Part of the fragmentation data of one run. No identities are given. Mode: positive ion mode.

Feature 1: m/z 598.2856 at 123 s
m/z,Rel. Int.
249.112,100
250.116,13
114.092,7
187.075,4

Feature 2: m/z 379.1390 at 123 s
m/z,Rel. Int.
273.112,100
177.055,65
227.107,63
255.102,48
213.091,44
217.050,43
137.060,39
199.112,39
319.118,38
237.092,37
185.096,37
209.097,35
125.060,33
97.065,30
283.096,29
211.112,28
149.060,27
197.096,26
95.050,24
287.128,22
147.081,22
121.065,21
301.107,20
109.065,20
169.101,20
241.086,20
315.122,19
157.101,17

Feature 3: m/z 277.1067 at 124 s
m/z,Rel. Int.
147.080,100
185.096,82
157.101,50
193.086,49
121.065,45
97.065,41
153.054,35
107.049,34
213.091,33
175.112,30
125.060,29
79.055,28
135.044,27
142.078,25
203.107,23
119.086,22
231.101,22
95.049,21
171.080,21
135.117,20
129.070,20
161.096,18
123.044,18
105.070,18
81.070,17
143.086,16
189.091,15
137.060,15

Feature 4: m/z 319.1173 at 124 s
m/z,Rel. Int.
177.055,100
217.049,82
171.044,64
227.106,52
209.096,38
125.060,38
145.065,31
97.065,30
133.065,28
79.055,28
237.091,27
199.112,26
161.060,26
189.054,26
185.096,25
301.106,25
181.101,25
137.060,24
255.101,24
131.049,24
149.060,23
319.116,23
117.070,23
213.091,22
199.038,22
81.070,18
105.070,17
95.049,16

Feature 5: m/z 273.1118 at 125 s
m/z,Rel. Int.
149.060,100
273.112,35
121.065,31
199.112,19
185.096,19
227.106,19
209.096,15
95.049,15
97.065,13
181.101,13
137.060,11
143.085,11
213.090,10
157.101,8
203.106,7
125.059,7
171.080,7
171.116,6
159.080,5
109.065,5
212.083,5
255.101,5
150.063,5
196.087,5
69.034,5
107.049,5
105.070,5
166.077,4

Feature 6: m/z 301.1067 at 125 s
m/z,Rel. Int.
301.108,100
177.055,85
143.085,69
121.065,52
149.060,51
227.107,51
97.065,51
213.091,49
255.102,47
171.081,45
68.998,41
131.086,40
109.065,40
237.091,39
64.011,37
185.096,36
209.096,35
95.050,35
199.075,31
241.087,28
129.070,27
171.117,26
199.112,26
159.080,26
137.060,26
181.101,25
169.101,25
125.060,25

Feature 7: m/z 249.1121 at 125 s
m/z,Rel. Int.
249.112,100
159.080,83
187.075,52
131.086,36
204.078,33
189.091,26
161.096,24
129.070,22
231.102,22
157.065,19
171.080,17
216.078,13
143.085,10
199.075,9
64.061,8
173.059,8
145.065,7
221.116,7
170.072,7
205.084,7
198.068,7
141.070,6
144.057,6
218.094,6
169.076,6
128.062,6
153.069,6
160.084,5

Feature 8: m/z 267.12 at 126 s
m/z,Rel. Int.
249.112,100
159.081,47
187.075,46
131.086,26
189.092,20
161.096,15
219.101,14
204.078,14
157.065,12
231.102,12
56.966,11
250.117,5
169.077,5
188.081,5
129.070,5
239.106,5
171.080,4
173.060,4
95.050,4
175.075,4
199.077,4
145.065,4
221.116,4
207.065,4
109.065,4
144.057,4
216.079,3
141.070,3

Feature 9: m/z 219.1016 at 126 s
m/z,Rel. Int.
189.091,100
174.068,49
219.102,45
201.091,43
159.081,34
131.086,31
141.070,19
157.065,19
129.070,16
175.075,13
169.065,13
186.068,13
190.095,9
158.073,8
191.107,7
170.072,6
187.076,5
202.095,4
188.083,4
144.057,3
161.097,3
131.049,3

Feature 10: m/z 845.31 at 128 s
m/z,Rel. Int.
434.149,100
433.146,98
435.152,29
379.096,4
64.029,3

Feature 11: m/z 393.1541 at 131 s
m/z,Rel. Int.
147.080,100
185.096,74
125.060,60
193.086,57
213.091,56
95.050,46
231.102,45
121.065,43
137.060,41
157.101,38
97.065,34
203.107,33
135.044,28
145.065,28
169.101,26
143.086,26
171.080,26
175.111,26
173.060,25
153.055,23
187.111,23
161.059,23
227.106,22
199.111,21
123.044,21
105.070,20
175.076,20
81.070,20

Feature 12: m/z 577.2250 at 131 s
m/z,Rel. Int.
577.226,100
243.084,14
445.182,12
189.051,5
261.109,4
514.221,3
185.065,2
260.907,2
119.964,2

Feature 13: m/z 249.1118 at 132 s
m/z,Rel. Int.
249.112,100
159.080,78
187.075,53
204.078,35
131.085,35
189.091,33
161.096,25
231.101,23
129.070,23
135.117,21
157.065,20
171.080,19
216.077,12
199.075,10
145.065,9
143.085,8
173.060,7
169.076,7
198.067,7
175.075,7
170.072,6
144.057,6
153.069,6
205.085,6
160.084,5
133.065,5
141.070,5
221.117,5

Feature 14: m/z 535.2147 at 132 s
m/z,Rel. Int.
205.047,100
293.099,76
307.115,75
234.086,59
247.094,17
535.214,12
249.073,11
219.062,8
308.118,7
206.051,6
218.055,5
233.078,5
294.103,5
323.110,5
305.099,5
235.091,4
412.150,3

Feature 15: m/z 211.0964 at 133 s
m/z,Rel. Int.
179.070,100
167.070,33
123.044,30
151.075,27
149.060,14
133.065,8
105.070,8
121.065,7
180.074,7
193.086,6
181.086,6
63.895,5
211.096,5
165.091,5
119.049,4
93.070,3
150.068,3

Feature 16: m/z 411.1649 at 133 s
m/z,Rel. Int.
147.080,100
193.086,80
185.096,68
213.091,62
231.102,50
95.049,43
125.060,42
121.065,39
137.060,35
203.107,29
227.107,28
133.065,26
149.060,26
97.065,25
157.101,25
109.065,25
153.055,24
161.060,24
123.044,24
173.060,24
175.075,22
159.081,22
135.044,20
143.085,20
169.101,19
111.044,18
171.081,18
273.112,17

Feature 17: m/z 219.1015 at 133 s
m/z,Rel. Int.
189.091,100
174.067,49
201.091,43
219.101,40
159.080,29
131.086,26
175.075,20
157.065,19
141.070,17
169.064,16
129.070,14
186.067,11
190.094,9
159.006,7
158.073,7
134.956,7
170.073,6
191.107,5
202.095,5
192.962,5
161.096,4
145.064,4
150.951,3
188.083,3
157.011,3
163.075,3

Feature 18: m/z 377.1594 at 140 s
m/z,Rel. Int.
359.149,100
299.127,85
327.122,73
59.050,62
377.159,52
155.070,52
123.044,41
109.065,40
137.060,36
262.083,31
301.107,30
277.107,23
253.122,21
163.039,17
95.050,16
213.091,16
191.070,16
203.070,14
259.096,13
127.075,13
300.133,13
317.138,13
111.044,12
231.101,12
271.133,12
83.050,11
225.127,11
281.117,11

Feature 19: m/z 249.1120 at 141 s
m/z,Rel. Int.
249.112,100
159.080,78
187.075,55
204.078,34
131.086,31
189.091,30
231.101,25
161.096,24
129.070,22
171.080,18
157.065,18
216.078,13
125.060,12
170.073,9
199.075,9
143.086,8
145.065,8
173.060,8
133.065,8
97.065,8
205.085,7
144.057,7
221.117,7
203.071,7
141.070,7
188.080,7
128.062,7
169.077,7

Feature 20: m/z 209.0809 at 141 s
m/z,Rel. Int.
149.060,100
121.065,75
81.070,61
106.042,55
177.055,42
55.019,36
145.068,32
93.034,26
191.070,21
125.060,20
91.055,20
79.055,19
181.086,18
145.029,17
209.080,16
93.070,16
153.091,15
103.055,15
163.076,11
153.055,11
135.044,10
203.938,10
131.049,10
75.045,9
134.036,8
150.063,8
95.049,7
85.029,7

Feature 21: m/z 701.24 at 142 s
m/z,Rel. Int.
205.047,100
139.039,16
263.088,14
133.065,12
123.044,10
187.075,7
179.070,7
111.044,5
206.051,5
250.082,5
249.074,4
161.060,4
189.054,4
175.076,3
191.071,3
109.065,3
149.096,3

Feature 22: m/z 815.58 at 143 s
m/z,Rel. Int.
815.581,100
406.925,1
75.980,1

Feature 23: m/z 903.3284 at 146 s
m/z,Rel. Int.
463.159,100
445.148,27
464.163,11
355.116,6
401.160,5
63.975,4
185.042,4

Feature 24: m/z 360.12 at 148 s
m/z,Rel. Int.
189.055,100
360.116,89
97.029,81
83.013,71
97.065,63
69.034,59
147.080,54
109.065,53
95.050,50
161.060,49
177.055,49
191.070,48
185.096,47
121.065,47
81.070,42
149.060,42
213.091,40
205.049,39
201.091,37
135.044,37
157.101,36
171.080,36
137.060,35
267.101,35
199.075,34
211.111,33
159.080,33
145.065,32

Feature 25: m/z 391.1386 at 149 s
m/z,Rel. Int.
359.112,100
189.055,58
149.023,54
97.029,36
83.013,34
69.034,30
95.050,30
267.101,29
239.107,27
177.055,27
157.101,27
225.091,26
197.096,25
161.060,25
109.065,24
201.090,24
295.096,22
137.060,22
223.112,22
97.065,22
149.060,21
221.096,21
145.065,21
173.096,21
195.117,21
373.128,21
111.008,21
217.050,20

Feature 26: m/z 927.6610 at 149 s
m/z,Rel. Int.
927.661,100

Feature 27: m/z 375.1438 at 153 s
m/z,Rel. Int.
189.091,100
127.039,95
157.065,81
173.060,72
95.013,69
251.107,68
201.055,63
69.034,57
375.144,55
159.081,54
269.117,53
99.044,52
223.112,49
241.122,45
145.065,44
219.064,43
279.101,41
97.065,39
185.060,37
95.050,35
201.091,32
241.049,31
213.055,30
195.117,30
229.086,29
185.096,28
209.096,28
297.111,27

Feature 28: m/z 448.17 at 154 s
m/z,Rel. Int.
448.167,100
403.173,42
404.176,15
371.147,11
415.137,10
114.092,6
372.151,6
416.140,2
385.162,2
327.155,2
104.904,1
353.137,1

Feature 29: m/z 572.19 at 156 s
m/z,Rel. Int.
173.060,100
153.018,95
217.086,81
167.070,77
190.062,51
353.138,41
205.086,41
145.065,37
329.101,33
321.112,30
293.117,28
279.101,27
311.128,27
230.093,24
261.090,24
218.093,23
339.124,22
215.070,20
337.106,20
369.133,19
234.088,19
203.070,17
344.125,17
307.097,16
291.101,16
168.078,15
233.096,14
212.083,13

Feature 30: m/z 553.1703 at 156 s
m/z,Rel. Int.
291.101,100
383.148,92
263.106,79
323.127,79
351.122,78
355.117,49
319.096,46
336.099,44
153.018,40
308.104,37
231.080,32
352.129,28
248.083,25
368.125,24
337.105,23
290.093,21
259.075,20
276.078,20
318.089,20
320.103,18
245.096,18
292.107,17
322.120,14
304.073,13
384.153,13
353.100,12
321.074,12
321.112,12

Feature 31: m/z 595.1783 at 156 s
m/z,Rel. Int.
167.070,100
153.018,58
181.086,27
219.062,22
193.085,15
114.092,13
425.157,13
595.177,12
217.085,10
353.138,8
308.827,7
187.075,7
101.983,6
85.967,6
175.037,6

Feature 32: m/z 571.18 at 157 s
m/z,Rel. Int.
153.018,100
173.060,67
167.070,62
217.085,50
190.062,35
291.099,35
311.128,26
321.111,26
263.105,25
353.139,23
351.120,22
205.085,22
323.127,20
355.116,19
293.116,18
261.090,18
337.106,17
230.093,17
308.104,17
279.102,15
145.064,15
290.093,15
369.132,14
344.125,14
221.081,14
339.122,13
383.146,13
329.101,13

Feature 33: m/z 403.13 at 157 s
m/z,Rel. Int.
153.018,100
154.021,52
155.023,11
250.115,4

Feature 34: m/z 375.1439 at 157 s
m/z,Rel. Int.
189.091,100
157.065,55
173.060,33
159.080,31
241.049,28
251.107,23
213.055,21
201.055,21
185.059,20
219.065,20
223.112,17
97.065,16
145.065,16
207.117,14
269.117,12
241.122,12
279.101,12
191.070,11
195.116,10
169.065,10
213.127,9
209.096,9
301.106,8
213.091,8
135.044,8
129.070,8
192.093,8
297.112,8

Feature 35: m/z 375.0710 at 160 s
m/z,Rel. Int.
360.047,100
375.070,85
342.036,71
344.052,24
345.023,23
329.029,15
361.050,9
316.057,8
343.041,8
359.038,7
314.041,6
64.022,5
326.041,4
331.044,4
286.047,4
315.048,3
301.034,3
288.062,3

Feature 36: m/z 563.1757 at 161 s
m/z,Rel. Int.
153.018,100
141.055,31
167.034,4
301.106,4
114.091,4
147.080,4
137.060,4

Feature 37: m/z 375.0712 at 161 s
m/z,Rel. Int.
360.048,100
375.071,70
342.037,65
361.051,40
343.041,30
344.053,24
345.024,23
329.029,21
346.027,10
316.057,9
330.033,7
314.042,7
359.040,7
64.023,7
345.059,6
288.063,5
331.044,5
315.050,4
286.046,4
326.042,4
317.029,4
301.034,4
299.019,3
271.025,3
362.052,3

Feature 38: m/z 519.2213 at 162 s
m/z,Rel. Int.
291.120,100
233.078,63
234.085,60
189.052,50
277.104,37
247.094,34
292.123,31
114.091,22
444.174,16
137.060,14
278.108,12
445.179,12
519.218,12
235.090,11
307.115,11
248.097,9
190.055,8
232.071,5
219.062,4
217.084,4
228.159,3
203.067,3
308.118,3
216.075,3

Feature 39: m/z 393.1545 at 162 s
m/z,Rel. Int.
149.023,100
361.128,93
223.111,92
251.107,90
161.060,89
137.059,85
189.055,74
209.096,68
95.049,64
145.065,61
195.117,61
133.065,60
173.059,59
114.091,59
183.080,47
147.080,47
85.029,46
237.091,46
109.065,45
269.116,44
150.027,44
175.075,42
69.034,41
187.075,41
207.117,40
105.070,39
195.081,38
181.101,38

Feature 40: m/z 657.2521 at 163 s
m/z,Rel. Int.
205.047,100
429.152,32
415.136,29
234.086,21
247.094,17
114.092,12
218.055,8
249.073,8
233.077,6
232.070,6
206.051,5
657.245,4
416.138,4
219.063,4
430.154,3

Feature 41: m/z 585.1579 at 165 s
m/z,Rel. Int.
585.158,100
415.136,64
64.008,36
383.110,28
153.018,14
371.146,12
433.148,9
114.092,4
416.139,4
339.126,3
137.060,3
384.112,3
326.721,2
105.903,2
190.084,2
189.912,2
58.007,2
66.002,2

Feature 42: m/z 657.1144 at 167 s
m/z,Rel. Int.
205.047,100
241.951,52
224.948,52
206.051,31
247.094,21
331.997,16
242.959,15
114.091,15
255.967,14
175.037,8
147.080,8
328.002,7
159.080,6
133.065,6
234.085,6
233.078,5
354.992,5
248.098,5
145.066,5
55.935,5
280.973,5
304.001,5
139.039,4
91.054,4
265.951,4
176.041,4
189.053,4
313.989,4

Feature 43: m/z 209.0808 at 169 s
m/z,Rel. Int.
149.060,100
121.065,67
106.042,53
203.938,36
177.054,31
93.034,22
125.060,20
91.055,18
93.070,17
185.928,15
153.091,14
181.086,14
103.054,12
186.927,10
75.045,10
55.019,10
209.079,9
134.036,9
85.029,9
97.065,8
139.075,8
163.075,8
95.049,8
153.055,7
148.052,7
168.917,6
191.070,6
151.075,5

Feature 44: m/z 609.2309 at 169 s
m/z,Rel. Int.
412.149,100
394.138,28
397.125,28
609.229,20
382.137,20
234.086,18
413.153,14
379.115,8
383.145,6
363.119,6
411.142,6
381.129,6
367.115,5
395.144,4
219.062,4
114.091,4
398.127,3

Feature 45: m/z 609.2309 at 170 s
m/z,Rel. Int.
412.149,100
413.152,37
397.125,31
394.138,29
382.138,24
609.231,15
383.144,15
398.128,12
395.143,11
379.114,9
363.120,7
234.085,7
411.140,7
381.132,6
367.115,6
114.092,5
380.118,4
364.124,4
189.052,4
425.156,4
384.147,3
414.156,3

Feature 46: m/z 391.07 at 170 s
m/z,Rel. Int.
361.018,100
376.042,96
149.023,44
358.031,23
391.065,18
377.045,9
362.022,8
343.009,5
71.086,5
57.070,5
315.013,4
333.024,3
167.070,3

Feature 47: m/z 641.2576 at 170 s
m/z,Rel. Int.
189.052,100
203.068,45
217.083,38
414.164,32
230.995,19
443.168,18
205.047,17
641.252,11
399.140,10
429.152,7
413.158,7
204.074,7
190.056,6
415.169,6
233.078,5
234.086,5
114.091,5

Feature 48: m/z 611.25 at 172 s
m/z,Rel. Int.
189.052,100
203.068,42
217.083,33
414.163,33
413.156,21
399.141,14
63.914,12
611.246,11
204.074,8
415.171,6
383.145,6
159.041,6
190.056,4
114.091,4
233.078,3

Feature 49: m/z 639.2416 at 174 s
m/z,Rel. Int.
412.149,100
394.139,33
397.126,27
382.140,24
413.153,22
189.052,22
639.241,22
114.091,18
205.047,16
379.113,14
442.160,13
383.147,6
395.146,6
411.142,5
425.153,5
228.160,4
381.130,4
398.130,4
176.044,4
65.882,4
411.335,4
508.508,3
206.050,3
427.132,3
159.042,3

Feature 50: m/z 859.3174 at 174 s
m/z,Rel. Int.
163.039,100
137.060,58
299.092,49
327.122,43
123.044,37
193.050,32
359.148,23
147.044,21
165.054,20
267.064,15
167.070,13
153.054,12
181.085,9
287.092,9
189.091,9
151.039,9
313.106,8
300.095,8
253.085,8
299.125,6
341.139,5
328.128,5
161.060,4
203.069,4
283.095,4
257.081,4
229.084,4
303.085,4

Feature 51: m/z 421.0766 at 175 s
m/z,Rel. Int.
291.049,100
319.044,39
305.065,28
334.067,27
263.054,17
345.060,10
292.052,9
309.096,9
114.091,9
317.064,8
307.044,8
262.047,7
333.059,6
335.074,6
293.029,5
279.049,5
302.041,5
320.050,4
277.070,4
274.046,4
245.044,4
337.092,4
361.054,4
273.039,4
231.029,3

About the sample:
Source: Euphorbiaceae
MS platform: Q-Exactive Plus
Preparation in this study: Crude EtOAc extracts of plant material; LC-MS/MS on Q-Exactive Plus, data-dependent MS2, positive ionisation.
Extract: ethyl acetate
Method: Q-Exactive Plus, ddMS2, positive mode
Material: plant crude extract
Setting: New Caledonia
Dataset: New Caledonian Euphorbiaceae part2
